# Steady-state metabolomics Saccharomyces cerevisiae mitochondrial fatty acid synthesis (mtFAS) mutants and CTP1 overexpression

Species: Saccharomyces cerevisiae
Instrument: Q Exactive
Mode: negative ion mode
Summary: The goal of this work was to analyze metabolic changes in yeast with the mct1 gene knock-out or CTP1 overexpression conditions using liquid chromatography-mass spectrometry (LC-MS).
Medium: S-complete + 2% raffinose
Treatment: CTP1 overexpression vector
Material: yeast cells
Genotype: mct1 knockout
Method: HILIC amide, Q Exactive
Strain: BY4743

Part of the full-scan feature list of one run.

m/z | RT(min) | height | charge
132.023 | 11.13 | 1.6e6 | -
321.001 | 11.14 | 2.0e6 | -
133.038 | 11.15 | 2.2e6 | -
366.048 | 11.15 | 3.1e6 | -
132.025 | 11.15 | 2.7e6 | -
132.037 | 11.15 | 1.5e6 | -
132.025 | 11.16 | 5.7e6 | -
289.997 | 11.16 | 6.0e6 | -
70.030 | 11.16 | 1.6e6 | -
143.976 | 11.18 | 2.7e6 | -
111.020 | 11.18 | 2.4e6 | -
287.050 | 11.18 | 5.3e6 | -
111.009 | 11.19 | 2.9e6 | -
132.026 | 11.19 | 8.7e6 | -
132.026 | 11.19 | 7.0e6 | -
72.009 | 11.19 | 4.5e6 | -
106.041 | 11.19 | 1.9e6 | -
320.987 | 11.20 | 6.7e6 | -
322.982 | 11.20 | 2.5e6 | -
321.049 | 11.22 | 1.4e6 | -
303.023 | 11.22 | 2.2e6 | -
111.009 | 11.23 | 2.9e6 | -
125.966 | 11.23 | 1.4e6 | -
106.041 | 11.23 | 6.6e6 | -
345.014 | 11.23 | 5.1e6 | -
70.030 | 11.23 | 1.7e6 | -
85.030 | 11.24 | 1.0e7 | 1
115.023 | 11.24 | 1.3e6 | -
111.009 | 11.25 | 3.3e6 | -
114.056 | 11.25 | 2.4e6 | -
173.009 | 11.26 | 6.5e6 | 1
231.956 | 11.26 | 2.1e6 | -
274.961 | 11.26 | 6.1e6 | -
330.055 | 11.27 | 2.3e6 | -
106.041 | 11.28 | 4.3e6 | -
102.057 | 11.29 | 9.8e6 | -
347.964 | 11.29 | 1.3e6 | -
132.026 | 11.32 | 8.0e6 | -
157.026 | 11.32 | 4.5e6 | -
106.041 | 11.32 | 2.5e6 | -
367.046 | 11.33 | 2.0e6 | -
111.009 | 11.33 | 2.8e6 | -
403.149 | 11.33 | 3.2e6 | -
383.114 | 11.33 | 1.9e6 | 1
387.023 | 11.33 | 1.5e6 | -
113.036 | 11.34 | 8.5e6 | -
388.149 | 11.34 | 2.7e6 | 1
373.061 | 11.34 | 1.8e6 | -
114.056 | 11.34 | 1.4e6 | -
85.030 | 11.34 | 4.5e6 | -
132.038 | 11.35 | 1.8e6 | -
390.137 | 11.35 | 1.9e6 | -
176.034 | 11.35 | 1.6e6 | -
432.139 | 11.36 | 5.6e6 | 1
361.138 | 11.36 | 3.6e6 | -
411.165 | 11.37 | 2.7e6 | -
302.101 | 11.37 | 1.0e7 | 1
157.026 | 11.37 | 4.6e6 | -
365.051 | 11.38 | 4.8e6 | -
177.040 | 11.38 | 2.4e6 | -
317.120 | 11.38 | 1.8e6 | 1
299.101 | 11.40 | 5.9e6 | 1
104.036 | 11.42 | 9.7e6 | -
646.138 | 11.43 | 1.3e6 | 1
106.041 | 11.46 | 3.8e6 | -
132.026 | 11.46 | 5.2e6 | -
470.095 | 11.46 | 1.8e6 | -
389.035 | 11.47 | 7.3e6 | -
114.056 | 11.47 | 1.6e6 | -
346.029 | 11.48 | 9.3e6 | 1
106.041 | 11.48 | 2.9e6 | -
360.045 | 11.48 | 1.6e6 | -
426.991 | 11.49 | 3.9e6 | 1
317.039 | 11.49 | 2.7e6 | -
303.024 | 11.51 | 7.6e6 | 1
113.036 | 11.51 | 4.3e6 | -
114.056 | 11.51 | 1.5e6 | -
383.985 | 11.53 | 5.2e6 | 1
175.061 | 11.53 | 1.6e6 | -
253.987 | 11.53 | 3.6e6 | 1
106.041 | 11.54 | 3.1e6 | -
340.979 | 11.54 | 2.4e6 | -
117.020 | 11.54 | 2.1e6 | -
421.941 | 11.55 | 4.4e6 | 1
325.056 | 11.55 | 2.8e6 | 1
93.046 | 11.55 | 6.2e6 | -
113.036 | 11.55 | 4.6e6 | -
464.947 | 11.55 | 2.4e6 | 1
363.012 | 11.55 | 1.6e6 | -
378.935 | 11.56 | 3.7e6 | -
110.073 | 11.57 | 3.6e6 | -
93.046 | 11.57 | 7.1e6 | 1
137.036 | 11.57 | 5.8e6 | -
136.052 | 11.57 | 3.5e6 | 1
113.036 | 11.58 | 4.4e6 | -
155.060 | 11.58 | 2.9e6 | 1
392.951 | 11.58 | 1.3e6 | -
312.985 | 11.58 | 1.5e6 | -
212.992 | 11.59 | 1.6e6 | -
324.072 | 11.59 | 2.8e6 | 1
242.995 | 11.59 | 2.0e6 | 1
258.990 | 11.59 | 1.9e6 | -
274.045 | 11.59 | 1.4e6 | 1
297.061 | 11.60 | 8.6e6 | 1
113.036 | 11.60 | 3.7e6 | -
247.034 | 11.60 | 2.0e6 | -
311.076 | 11.61 | 1.4e6 | 1
131.047 | 11.61 | 8.8e6 | -
296.953 | 11.61 | 3.2e6 | -
130.932 | 11.62 | 5.5e6 | -
310.969 | 11.62 | 5.3e6 | -
132.930 | 11.63 | 2.7e6 | -
253.948 | 11.63 | 9.4e6 | -
255.946 | 11.63 | 1.4e6 | -
134.048 | 11.65 | 3.0e6 | -
269.961 | 11.65 | 2.3e6 | -
116.935 | 11.65 | 7.1e6 | -
184.002 | 11.65 | 3.2e6 | 1
250.948 | 11.66 | 1.6e6 | -
281.979 | 11.68 | 2.3e6 | -
113.036 | 11.68 | 2.8e6 | -
214.049 | 11.68 | 9.2e6 | 1
98.025 | 11.68 | 2.1e6 | -
463.917 | 11.68 | 1.7e6 | -
118.051 | 11.69 | 3.2e6 | -
351.925 | 11.69 | 1.9e6 | -
408.946 | 11.69 | 1.8e6 | -
229.023 | 11.69 | 1.5e6 | -
289.995 | 11.69 | 3.5e6 | 1
128.960 | 11.69 | 3.3e6 | -
324.914 | 11.69 | 1.3e6 | -
275.979 | 11.69 | 1.2e6 | -
240.952 | 11.70 | 1.8e6 | -
365.940 | 11.70 | 3.4e6 | -
202.013 | 11.70 | 2.2e6 | -
252.039 | 11.70 | 1.8e6 | -
192.018 | 11.71 | 4.5e6 | -
436.906 | 11.71 | 2.7e6 | 1
144.974 | 11.71 | 1.7e6 | -
340.927 | 11.71 | 1.3e6 | -
335.930 | 11.71 | 1.2e6 | -
139.976 | 11.72 | 4.3e6 | -
387.972 | 11.72 | 1.6e6 | -
450.922 | 11.72 | 4.4e6 | 1
254.968 | 11.72 | 4.0e6 | 1
352.945 | 11.73 | 8.8e6 | 1
548.899 | 11.73 | 1.5e6 | -
338.929 | 11.74 | 4.7e6 | -
305.909 | 11.78 | 2.2e6 | -
526.824 | 11.78 | 3.9e6 | -
106.041 | 11.78 | 3.2e6 | -
343.865 | 11.79 | 4.0e6 | -
414.831 | 11.79 | 3.7e6 | 1
512.808 | 11.79 | 2.6e6 | -
110.073 | 11.79 | 1.9e6 | -
87.009 | 11.79 | 1.3e6 | -
528.822 | 11.80 | 1.6e6 | -
225.062 | 11.81 | 3.1e6 | 1
602.727 | 11.81 | 2.3e6 | -
313.855 | 11.81 | 2.0e6 | -
624.802 | 11.81 | 1.4e6 | -
161.046 | 11.81 | 7.2e6 | 1
332.868 | 11.81 | 6.1e6 | 1
281.108 | 11.81 | 4.8e6 | -
239.077 | 11.81 | 4.6e6 | 1
251.097 | 11.81 | 4.0e6 | 1
234.891 | 11.81 | 2.7e6 | -
430.845 | 11.81 | 2.0e6 | -
267.954 | 11.81 | 2.0e6 | -
98.956 | 11.82 | 9.7e6 | -
318.852 | 11.82 | 2.8e6 | -
588.711 | 11.82 | 1.6e6 | -
406.773 | 11.82 | 7.9e6 | -
428.847 | 11.82 | 6.0e6 | -
492.731 | 11.82 | 2.0e6 | -
604.725 | 11.82 | 1.4e6 | -
106.041 | 11.83 | 2.1e6 | -
218.877 | 11.83 | 7.1e6 | -
490.734 | 11.83 | 4.0e6 | -
302.839 | 11.83 | 2.7e6 | -
79.957 | 11.83 | 1.7e6 | -
289.986 | 11.84 | 1.9e6 | -
504.749 | 11.84 | 5.8e6 | -
116.929 | 11.84 | 5.7e6 | -
117.020 | 11.85 | 2.1e6 | -
408.770 | 11.86 | 3.1e6 | -
79.957 | 11.86 | 2.4e6 | -
194.906 | 11.86 | 1.3e6 | -
566.636 | 11.86 | 3.4e6 | -
71.014 | 11.86 | 2.7e6 | -
506.747 | 11.86 | 2.4e6 | -
568.633 | 11.86 | 1.7e6 | -
392.757 | 11.87 | 7.6e6 | -
278.981 | 11.87 | 5.6e6 | 1
394.754 | 11.87 | 2.9e6 | -
134.916 | 11.87 | 2.7e6 | -
476.718 | 11.87 | 1.5e6 | -
484.672 | 11.88 | 7.5e6 | -
194.937 | 11.88 | 5.4e6 | -
252.915 | 11.88 | 2.8e6 | -
658.552 | 11.88 | 2.6e6 | -
274.961 | 11.88 | 1.6e6 | -
176.934 | 11.88 | 1.4e6 | -
664.613 | 11.88 | 1.3e6 | -
156.927 | 11.89 | 1.5e6 | -
756.522 | 11.89 | 1.3e6 | -
196.886 | 11.89 | 4.7e6 | -
620.595 | 11.89 | 3.3e6 | -
754.524 | 11.89 | 1.7e6 | -
175.937 | 11.89 | 1.5e6 | -
618.598 | 11.89 | 5.3e6 | -
273.003 | 11.89 | 2.1e6 | -
403.556 | 11.91 | 2.3e6 | 2
656.554 | 11.91 | 3.7e6 | -
158.939 | 11.92 | 1.9e6 | -
132.035 | 11.92 | 1.4e6 | -
79.957 | 11.93 | 6.6e6 | -
446.716 | 11.96 | 9.8e6 | 1
499.107 | 11.96 | 1.7e6 | -
477.032 | 11.97 | 5.7e6 | 1
560.994 | 11.97 | 2.2e6 | -
486.669 | 11.97 | 1.6e6 | -
652.910 | 11.98 | 1.3e6 | -
440.080 | 11.98 | 6.3e6 | 1
612.956 | 11.98 | 5.0e6 | -
342.112 | 11.98 | 3.1e6 | -
614.953 | 11.98 | 1.4e6 | -
180.922 | 11.99 | 3.7e6 | -
388.118 | 11.99 | 1.9e6 | -
441.071 | 11.99 | 1.3e6 | -
575.010 | 12.00 | 3.1e6 | -
650.912 | 12.00 | 3.8e6 | -
312.790 | 12.00 | 1.7e6 | -
748.881 | 12.00 | 1.6e6 | -
79.957 | 12.02 | 1.0e7 | -
384.115 | 12.02 | 2.6e6 | 1
177.922 | 12.02 | 1.7e6 | -
716.565 | 12.03 | 3.7e6 | -
582.639 | 12.05 | 4.7e6 | -
448.713 | 12.05 | 2.0e6 | -
718.563 | 12.05 | 2.4e6 | -
678.609 | 12.06 | 7.6e6 | -
410.756 | 12.06 | 1.9e6 | -
152.996 | 12.06 | 1.2e6 | -
408.759 | 12.07 | 1.0e7 | -
580.641 | 12.07 | 8.5e6 | -
680.606 | 12.07 | 4.4e6 | -
544.683 | 12.07 | 9.1e6 | -
546.681 | 12.08 | 2.2e6 | -
584.637 | 12.08 | 1.5e6 | -
814.533 | 12.09 | 3.0e6 | -
950.455 | 12.09 | 1.3e6 | -
816.530 | 12.10 | 1.7e6 | -
682.604 | 12.10 | 1.3e6 | -
641.653 | 12.11 | 2.1e6 | -
272.837 | 12.12 | 3.0e6 | -
778.574 | 12.13 | 9.9e6 | 1
97.961 | 12.13 | 8.7e6 | -
912.501 | 12.14 | 5.2e6 | -
234.888 | 12.14 | 3.8e6 | -
179.883 | 12.15 | 4.3e6 | -
233.883 | 12.15 | 4.5e6 | -
914.498 | 12.15 | 4.2e6 | -
71.186 | 12.15 | 1.7e6 | -
97.961 | 12.16 | 1.0e7 | -
644.648 | 12.16 | 5.0e6 | -
508.723 | 12.16 | 4.3e6 | -
236.877 | 12.16 | 2.4e6 | -
916.495 | 12.16 | 1.8e6 | -
370.803 | 12.17 | 1.0e7 | -
507.727 | 12.18 | 1.3e6 | -
505.730 | 12.18 | 2.5e6 | -
710.923 | 12.19 | 1.6e6 | -
194.918 | 12.20 | 1.3e6 | -
466.774 | 12.20 | 1.3e6 | -
178.913 | 12.25 | 1.3e6 | -
196.932 | 12.26 | 4.5e6 | -
330.851 | 12.26 | 1.8e6 | -
579.947 | 12.27 | 3.8e6 | -
741.997 | 12.27 | 2.0e6 | -
314.864 | 12.27 | 3.5e6 | 1
445.027 | 12.28 | 4.6e6 | -
195.927 | 12.28 | 4.1e6 | -
174.041 | 12.28 | 1.4e6 | -
715.870 | 12.29 | 2.3e6 | -
626.677 | 12.31 | 1.5e6 | -
446.018 | 12.31 | 1.8e6 | -
194.934 | 12.32 | 7.4e6 | -
260.839 | 12.32 | 1.4e6 | -
624.679 | 12.32 | 3.5e6 | -
563.973 | 12.32 | 1.5e6 | -
259.839 | 12.33 | 8.4e6 | -
354.829 | 12.33 | 2.3e6 | -
488.756 | 12.34 | 7.3e6 | -
128.040 | 12.34 | 2.6e6 | -
217.909 | 12.34 | 1.6e6 | -
202.072 | 12.34 | 1.3e6 | -
608.706 | 12.34 | 2.8e6 | -
480.963 | 12.34 | 1.9e6 | -
121.956 | 12.34 | 1.5e6 | -
218.905 | 12.35 | 8.1e6 | -
138.971 | 12.35 | 4.8e6 | -
610.702 | 12.35 | 1.2e6 | -
336.859 | 12.35 | 7.2e6 | -
472.782 | 12.35 | 5.9e6 | -
174.938 | 12.35 | 5.2e6 | -
490.753 | 12.35 | 2.2e6 | -
474.778 | 12.35 | 1.4e6 | -
684.997 | 12.35 | 3.4e6 | -
422.000 | 12.35 | 2.9e6 | 1
700.971 | 12.35 | 2.2e6 | 1
218.914 | 12.35 | 1.7e6 | -
456.808 | 12.36 | 2.5e6 | -
592.732 | 12.36 | 1.9e6 | -
254.865 | 12.36 | 3.8e6 | -
157.026 | 12.36 | 2.4e6 | -
194.935 | 12.36 | 2.0e6 | -
196.885 | 12.37 | 3.4e6 | -
113.036 | 12.37 | 2.4e6 | -
374.814 | 12.37 | 2.2e6 | -
390.789 | 12.37 | 1.8e6 | -
401.130 | 12.37 | 6.7e6 | 1
238.891 | 12.37 | 3.8e6 | -
481.979 | 12.37 | 1.7e6 | -
445.981 | 12.37 | 1.6e6 | -
111.020 | 12.37 | 1.3e6 | -
276.847 | 12.38 | 2.7e6 | -
88.041 | 12.38 | 2.4e6 | -
134.916 | 12.38 | 1.4e6 | -
116.929 | 12.38 | 3.9e6 | -
292.821 | 12.38 | 2.1e6 | -
158.939 | 12.38 | 1.9e6 | -
178.963 | 12.39 | 2.0e6 | -
202.904 | 12.39 | 1.4e6 | -
260.873 | 12.39 | 1.3e6 | -
114.056 | 12.39 | 1.3e6 | -
130.088 | 12.39 | 5.4e6 | 1
587.030 | 12.39 | 4.8e6 | 1
603.005 | 12.39 | 3.6e6 | 1
128.040 | 12.39 | 2.5e6 | -
129.039 | 12.39 | 1.9e6 | 1
200.945 | 12.39 | 3.9e6 | -
596.982 | 12.39 | 2.1e6 | 1
186.930 | 12.39 | 2.0e6 | -
466.005 | 12.39 | 1.9e6 | -
118.942 | 12.40 | 2.7e6 | -
266.958 | 12.40 | 1.7e6 | -
326.979 | 12.40 | 1.4e6 | -
422.954 | 12.40 | 4.9e6 | 1
259.013 | 12.40 | 1.8e6 | -
156.991 | 12.40 | 1.4e6 | -
268.916 | 12.41 | 2.5e6 | 1
141.017 | 12.42 | 8.7e6 | 1
127.002 | 12.42 | 3.3e6 | -
154.062 | 12.42 | 9.3e6 | 1
115.004 | 12.42 | 4.5e6 | 1
333.059 | 12.43 | 7.6e6 | -
441.034 | 12.43 | 3.9e6 | 1
511.107 | 12.43 | 2.2e6 | -
171.007 | 12.43 | 2.1e6 | -
216.919 | 12.44 | 7.8e6 | -
168.991 | 12.44 | 4.8e6 | 1
596.992 | 12.44 | 1.9e6 | -
298.070 | 12.44 | 1.7e6 | 1
581.014 | 12.44 | 1.5e6 | -
232.893 | 12.44 | 3.2e6 | -
174.947 | 12.44 | 1.5e6 | -
421.065 | 12.44 | 1.5e6 | -
352.852 | 12.44 | 1.3e6 | -
343.125 | 12.44 | 1.3e6 | -
196.895 | 12.45 | 7.6e6 | -
139.002 | 12.45 | 1.7e6 | -
179.063 | 12.45 | 2.0e6 | -
198.909 | 12.45 | 1.4e6 | -
300.049 | 12.46 | 3.2e6 | -
562.036 | 12.46 | 1.5e6 | -
336.878 | 12.46 | 1.2e6 | -
441.073 | 12.47 | 4.4e6 | -
460.146 | 12.47 | 4.2e6 | 1
496.179 | 12.47 | 2.4e6 | -
688.172 | 12.48 | 3.3e6 | 1
128.040 | 12.48 | 1.7e6 | -
662.102 | 12.48 | 7.3e6 | -
558.124 | 12.49 | 8.4e6 | -
761.082 | 12.49 | 3.7e6 | -
477.043 | 12.49 | 3.7e6 | -
261.059 | 12.49 | 2.1e6 | -
330.879 | 12.49 | 1.9e6 | -
109.773 | 12.49 | 1.7e6 | -
454.572 | 12.49 | 1.4e6 | -
214.892 | 12.49 | 2.0e6 | -
194.937 | 12.49 | 1.6e6 | -
71.016 | 12.49 | 1.5e6 | -
557.080 | 12.49 | 1.2e6 | -
638.031 | 12.50 | 4.2e6 | -
782.060 | 12.50 | 3.7e6 | 1
334.851 | 12.50 | 1.4e6 | -
237.028 | 12.51 | 9.8e6 | 1
179.063 | 12.51 | 3.7e6 | -
657.022 | 12.51 | 3.0e6 | -
